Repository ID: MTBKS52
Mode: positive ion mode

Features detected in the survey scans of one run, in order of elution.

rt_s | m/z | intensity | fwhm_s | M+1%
301 | 159.971 | 2.1e1 | 4 | -
301 | 171.986 | 1.3e1 | 5 | -
301 | 147.041 | 7.1e0 | 7 | -
301 | 149.965 | 1.0e1 | 9 | -
301 | 439.120 | 9.1e0 | 5 | -
302 | 100.509 | 1.5e1 | 4 | -
303 | 545.195 | 2.7e1 | 3 | -
304 | 113.022 | 6.5e0 | 4 | -
305 | 141.957 | 4.3e1 | 4 | -
305 | 143.966 | 1.6e1 | 6 | -
305 | 139.023 | 1.4e1 | 7 | -
305 | 112.019 | 3.4e1 | 9 | -
306 | 154.994 | 2.2e1 | 7 | -
307 | 351.071 | 1.5e1 | 4 | -
307 | 163.061 | 7.0e0 | 4 | -
308 | 186.963 | 7.7e1 | 8 | -
308 | 393.193 | 3.8e1 | 3 | -
308 | 158.008 | 3.2e1 | 10 | -
310 | 110.019 | 3.3e1 | 20 | -
311 | 102.035 | 1.0e1 | 7 | -
311 | 100.518 | 1.3e1 | 5 | -
312 | 607.142 | 2.0e1 | 4 | -
313 | 113.968 | 2.9e1 | 6 | -
313 | 553.236 | 1.2e1 | 2 | -
313 | 201.015 | 1.3e1 | 5 | -
314 | 154.990 | 2.0e1 | 3 | -
314 | 111.518 | 1.1e1 | 3 | -
315 | 112.016 | 3.7e1 | 8 | -
316 | 159.974 | 2.4e1 | 3 | -
316 | 843.155 | 8.1e0 | 4 | -
317 | 860.229 | 3.5e1 | 4 | -
317 | 172.972 | 7.1e0 | 5 | -
318 | 633.104 | 6.2e1 | 5 | -
318 | 589.084 | 3.9e1 | 4 | -
319 | 1010.186 | 3.3e1 | 2 | -
319 | 1501.281 | 3.9e1 | 4 | -
323 | 184.986 | 3.4e1 | 8 | -
323 | 113.974 | 2.6e1 | 3 | -
323 | 100.508 | 1.8e1 | 3 | -
323 | 128.958 | 3.3e1 | 5 | -
324 | 112.018 | 3.9e1 | 8 | -
324 | 355.127 | 8.5e0 | 6 | -
325 | 110.018 | 2.9e1 | 4 | -
325 | 520.236 | 4.7e1 | 4 | -
325 | 182.979 | 3.2e1 | 7 | -
325 | 521.262 | 1.4e1 | 6 | -
326 | 111.517 | 7.1e0 | 5 | -
326 | 200.020 | 6.1e0 | 4 | -
326 | 159.963 | 2.3e1 | 3 | -
327 | 141.962 | 5.3e1 | 14 | -
328 | 223.996 | 1.7e1 | 7 | -
328 | 110.022 | 3.3e1 | 14 | -
329 | 154.963 | 8.6e0 | 6 | -
330 | 130.005 | 1.6e1 | 5 | -
330 | 115.970 | 1.1e1 | 4 | -
330 | 112.522 | 8.4e0 | 6 | -
332 | 112.517 | 7.1e0 | 8 | -
333 | 711.221 | 6.2e1 | 5 | -
333 | 537.292 | 1.2e1 | 5 | -
334 | 159.964 | 1.6e1 | 4 | -
335 | 595.291 | 5.5e1 | 5 | -
335 | 666.216 | 4.2e1 | 4 | -
335 | 111.984 | 1.2e1 | 10 | -
335 | 434.282 | 8.1e0 | 2 | -
335 | 241.876 | 8.1e0 | 5 | -
336 | 171.998 | 3.4e1 | 7 | -
336 | 169.981 | 1.2e1 | 5 | -
337 | 128.963 | 3.4e1 | 4 | -
338 | 201.026 | 1.7e1 | 5 | -
338 | 111.510 | 8.1e0 | 5 | -
339 | 720.238 | 3.6e1 | 4 | -
340 | 113.968 | 3.9e1 | 2 | -
340 | 223.978 | 9.1e0 | 4 | -
341 | 141.961 | 6.8e1 | 9 | -
341 | 130.013 | 1.1e1 | 4 | -
342 | 303.901 | 1.1e1 | 4 | -
345 | 112.016 | 4.8e1 | 15 | -
346 | 772.154 | 2.2e1 | 4 | -
346 | 114.980 | 1.3e1 | 5 | -
346 | 130.008 | 8.3e0 | 4 | -
347 | 141.956 | 4.7e1 | 4 | -
348 | 147.054 | 5.0e0 | 5 | -
349 | 113.969 | 3.9e1 | 6 | -
349 | 667.198 | 1.0e1 | 5 | -
350 | 156.967 | 2.4e1 | 8 | -
351 | 130.005 | 1.4e1 | 4 | -
351 | 145.949 | 1.1e1 | 3 | -
353 | 141.965 | 6.0e1 | 5 | -
353 | 110.018 | 3.2e1 | 4 | -
353 | 154.989 | 2.1e1 | 3 | -
354 | 119.051 | 7.1e0 | 3 | -
354 | 156.972 | 2.0e1 | 4 | -
355 | 128.956 | 3.3e1 | 4 | -
355 | 111.981 | 9.4e0 | 7 | -
355 | 100.506 | 1.5e1 | 6 | -
356 | 100.517 | 1.3e1 | 4 | -
356 | 102.093 | 7.1e0 | 4 | -
356 | 112.016 | 5.3e1 | 11 | -
358 | 129.041 | 1.2e1 | 4 | -
358 | 182.998 | 1.4e1 | 4 | -
358 | 1285.548 | 8.1e0 | 4 | -
360 | 159.964 | 2.3e1 | 6 | -
360 | 140.990 | 1.3e1 | 7 | -
360 | 282.911 | 6.1e0 | 4 | -
361 | 159.970 | 2.0e1 | 3 | -
361 | 113.965 | 3.6e1 | 16 | -
362 | 101.043 | 9.1e0 | 5 | -
363 | 141.962 | 5.7e1 | 9 | -
363 | 241.888 | 1.7e1 | 6 | -
364 | 505.162 | 7.1e1 | 4 | -
364 | 475.207 | 4.6e1 | 7 | -
365 | 102.029 | 1.0e1 | 4 | -
366 | 827.288 | 8.1e0 | 3 | -
366 | 156.972 | 2.3e1 | 5 | -
366 | 113.006 | 5.1e0 | 4 | -
367 | 125.994 | 6.1e0 | 5 | -
368 | 113.967 | 3.7e1 | 6 | -
368 | 182.980 | 3.5e1 | 6 | -
368 | 171.995 | 2.5e1 | 7 | -
368 | 147.051 | 8.1e0 | 4 | -
368 | 128.956 | 3.3e1 | 6 | -
368 | 131.962 | 8.1e0 | 8 | -
369 | 151.955 | 9.1e0 | 6 | -
370 | 143.049 | 5.1e0 | 3 | -
371 | 141.963 | 5.8e1 | 6 | -
372 | 201.024 | 1.5e1 | 7 | -
372 | 139.974 | 4.5e0 | 5 | -
373 | 100.509 | 2.1e1 | 5 | -
375 | 102.013 | 1.5e1 | 5 | -
376 | 236.938 | 1.7e1 | 5 | -
376 | 400.186 | 9.4e0 | 4 | -
376 | 113.011 | 6.1e0 | 6 | -
377 | 505.163 | 4.9e1 | 4 | -
378 | 289.200 | 7.8e1 | 6 | -
378 | 241.877 | 2.0e1 | 3 | -
379 | 197.153 | 1.3e1 | 4 | -
379 | 139.990 | 1.2e1 | 4 | -
380 | 200.996 | 1.7e1 | 6 | -
380 | 143.955 | 8.1e0 | 2 | -
381 | 100.510 | 2.0e1 | 8 | -
382 | 110.017 | 3.1e1 | 5 | -
382 | 171.994 | 3.1e1 | 4 | -
385 | 128.957 | 3.3e1 | 3 | -
385 | 182.988 | 2.9e1 | 6 | -
385 | 112.016 | 5.5e1 | 7 | -
386 | 101.043 | 7.1e0 | 4 | -
386 | 158.001 | 3.3e1 | 3 | -
387 | 677.205 | 9.3e0 | 5 | -
389 | 471.208 | 1.4e1 | 4 | -
389 | 154.957 | 6.1e0 | 6 | -
389 | 110.018 | 4.2e1 | 8 | -
389 | 157.996 | 2.6e1 | 8 | -
390 | 112.019 | 5.5e1 | 3 | -
390 | 139.977 | 8.6e0 | 5 | -
391 | 156.969 | 2.6e1 | 5 | -
391 | 111.523 | 1.7e1 | 10 | -
391 | 102.510 | 4.1e0 | 3 | -
392 | 143.046 | 1.2e1 | 5 | -
392 | 145.935 | 1.0e1 | 5 | -
393 | 165.973 | 7.1e0 | 6 | -
394 | 171.998 | 3.4e1 | 6 | -
394 | 115.977 | 9.1e0 | 4 | -
394 | 102.098 | 8.2e0 | 5 | -
394 | 131.977 | 6.1e0 | 6 | -
394 | 128.953 | 4.2e1 | 4 | -
395 | 141.961 | 5.5e1 | 7 | -
395 | 172.978 | 1.7e1 | 4 | -
396 | 113.965 | 3.4e1 | 8 | -
397 | 111.983 | 1.4e1 | 6 | -
397 | 158.009 | 3.5e1 | 13 | -
397 | 549.320 | 9.3e0 | 4 | -
398 | 139.037 | 1.5e1 | 4 | -
398 | 169.980 | 1.6e1 | 9 | -
399 | 130.014 | 1.3e1 | 5 | -
399 | 111.515 | 1.5e1 | 9 | -
400 | 184.988 | 4.0e1 | 3 | -
401 | 169.975 | 2.0e1 | 4 | -
402 | 110.523 | 7.0e0 | 6 | -
403 | 128.958 | 4.3e1 | 6 | -
403 | 147.054 | 1.0e1 | 5 | -
404 | 110.012 | 2.3e1 | 4 | -
404 | 119.054 | 5.4e0 | 4 | -
404 | 102.023 | 1.4e1 | 7 | -
405 | 114.964 | 7.9e0 | 4 | -
405 | 159.969 | 2.8e1 | 6 | -
405 | 101.043 | 1.2e1 | 8 | -
405 | 171.136 | 6.1e0 | 6 | -
406 | 172.987 | 1.8e1 | 6 | -
407 | 113.962 | 3.5e1 | 5 | -
407 | 114.984 | 1.0e1 | 5 | -
408 | 159.964 | 2.1e1 | 4 | -
408 | 141.017 | 4.1e0 | 3 | -
408 | 156.969 | 2.7e1 | 5 | -
408 | 195.988 | 6.1e0 | 3 | -
409 | 128.952 | 3.4e1 | 4 | -
409 | 113.967 | 3.2e1 | 3 | -
410 | 112.017 | 6.3e1 | 13 | -
411 | 102.027 | 1.5e1 | 5 | -
411 | 129.046 | 1.0e1 | 5 | -
413 | 140.997 | 1.1e1 | 3 | -
